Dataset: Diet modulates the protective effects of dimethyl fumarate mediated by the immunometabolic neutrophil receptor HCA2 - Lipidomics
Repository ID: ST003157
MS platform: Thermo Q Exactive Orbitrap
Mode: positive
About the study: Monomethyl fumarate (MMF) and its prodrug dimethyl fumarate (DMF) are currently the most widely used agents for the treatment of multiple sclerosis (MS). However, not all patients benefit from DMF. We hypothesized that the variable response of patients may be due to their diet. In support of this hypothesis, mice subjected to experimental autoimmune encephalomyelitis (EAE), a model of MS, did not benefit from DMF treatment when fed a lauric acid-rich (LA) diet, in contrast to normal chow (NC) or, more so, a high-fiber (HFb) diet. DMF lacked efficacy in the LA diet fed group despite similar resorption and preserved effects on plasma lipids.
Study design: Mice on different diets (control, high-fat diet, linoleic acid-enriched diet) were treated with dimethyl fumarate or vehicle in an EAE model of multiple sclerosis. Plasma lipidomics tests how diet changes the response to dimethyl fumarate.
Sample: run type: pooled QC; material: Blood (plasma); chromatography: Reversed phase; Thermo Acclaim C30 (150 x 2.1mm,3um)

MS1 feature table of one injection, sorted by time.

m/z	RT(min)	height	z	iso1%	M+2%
1101.0587	23.41	6.4e5	1	80	32
1106.0141	23.41	3.5e5	1	77	30
1153.0898	23.44	2.1e5	1	77	35
1075.0430	23.46	2.1e5	1	69	29
1155.1057	23.75	1.6e5	1	78	37
1129.0900	23.77	2.1e5	1	79	38
671.5761	24.14	4.4e5	1	51	-
786.6037	24.14	2.8e5	1	49	-
666.6205	24.14	2.4e5	1	43	-
1501.4226	25.38	2.5e5	1	110	65
1529.4534	25.88	1.7e5	1	122	73
690.6208	26.32	1.8e5	1	48	-
593.5307	35.52	1.7e5	-	-	-
520.5273	35.74	2.8e5	1	39	-
548.5584	35.79	1.7e5	-	-	-
552.5535	35.90	5.6e5	1	44	-
492.4959	35.90	5.4e5	1	40	6
524.5222	35.90	4.8e5	1	42	-
608.6160	35.90	3.2e5	-	-	-
581.5877	35.90	1.7e5	-	-	-
465.4674	35.92	2.1e5	-	-	-
664.6787	36.03	1.9e5	-	-	-
509.9203	36.10	1.9e5	-	-	-
549.5431	36.26	2.3e5	1	41	-
580.5847	36.39	3.8e5	-	-	-
464.4645	36.42	5.9e5	-	-	-
636.6474	36.44	2.5e5	-	-	-
495.9043	36.68	2.1e5	-	-	-
920.8397	36.72	1.0e6	1	16	-
852.8523	36.72	9.8e5	1	14	4
988.8273	36.72	9.6e5	1	20	-
716.8775	36.72	9.6e5	1	11	-
634.8745	36.72	9.3e5	1	8	-
566.8872	36.72	8.7e5	1	10	-
784.8648	36.72	8.6e5	1	14	-
702.8620	36.72	8.6e5	1	12	-
256.2989	36.72	8.4e5	1	18	-
1056.8145	36.72	8.4e5	1	23	-
906.8238	36.72	8.3e5	1	17	-
1124.8020	36.72	7.9e5	1	24	-
838.8363	36.72	7.9e5	1	16	-
974.8115	36.72	7.8e5	1	16	-
770.8491	36.72	7.8e5	1	12	-
648.8902	36.72	7.7e5	-	-	-
580.9028	36.72	7.3e5	1	9	-
430.9127	36.72	7.0e5	1	6	-
498.8998	36.72	7.0e5	1	10	-
512.9154	36.72	6.8e5	1	7	-
1042.7983	36.72	6.8e5	1	17	-
444.9281	36.72	6.5e5	1	9	-
1192.7898	36.72	6.0e5	1	30	-
866.8681	36.72	5.3e5	-	-	-
1110.7856	36.72	5.3e5	1	21	-
1002.8439	36.72	5.0e5	1	23	-
934.8564	36.72	4.8e5	1	16	-
1260.7758	36.72	4.8e5	1	31	-
1070.8309	36.72	4.3e5	1	24	-
1328.7638	36.72	3.8e5	-	-	-
1138.8192	36.72	3.8e5	1	14	-
1178.7726	36.72	3.7e5	1	23	-
730.8935	36.72	3.7e5	-	-	-
1206.8070	36.72	3.5e5	1	25	-
798.8806	36.72	3.3e5	-	-	-
662.9056	36.72	2.9e5	-	-	-
1022.8205	36.72	2.9e5	-	-	-
594.9187	36.72	2.8e5	-	-	-
1246.7593	36.72	2.6e5	1	26	-
1396.7508	36.72	2.6e5	-	-	-
1090.8076	36.72	2.5e5	-	-	-
1015.8127	36.72	2.5e5	1	27	-
1274.7931	36.72	2.4e5	1	33	-
886.8462	36.72	2.3e5	-	-	-
947.8253	36.72	2.3e5	-	-	-
879.8387	36.72	2.3e5	-	-	-
954.8335	36.72	2.3e5	-	-	-
458.9439	36.72	2.1e5	-	-	-
913.8323	36.72	2.1e5	1	23	-
981.8178	36.72	2.1e5	-	-	-
526.9312	36.72	2.0e5	-	-	-
1342.7809	36.72	1.9e5	-	-	-
1464.7393	36.72	1.9e5	-	-	-
811.8499	36.72	1.9e5	-	-	-
743.8633	36.72	1.7e5	-	-	-
510.5064	36.72	1.7e5	-	-	-
1314.7474	36.72	1.7e5	-	-	-
818.8584	36.72	1.7e5	-	-	-
1478.7553	36.72	1.7e5	-	-	-
1063.8245	36.72	1.7e5	-	-	-
1083.8004	36.72	1.6e5	-	-	-
927.8486	36.72	1.6e5	-	-	-
523.8989	36.77	2.1e5	-	-	-
583.9198	36.77	1.8e5	-	-	-
411.0934	36.81	2.2e5	-	-	-
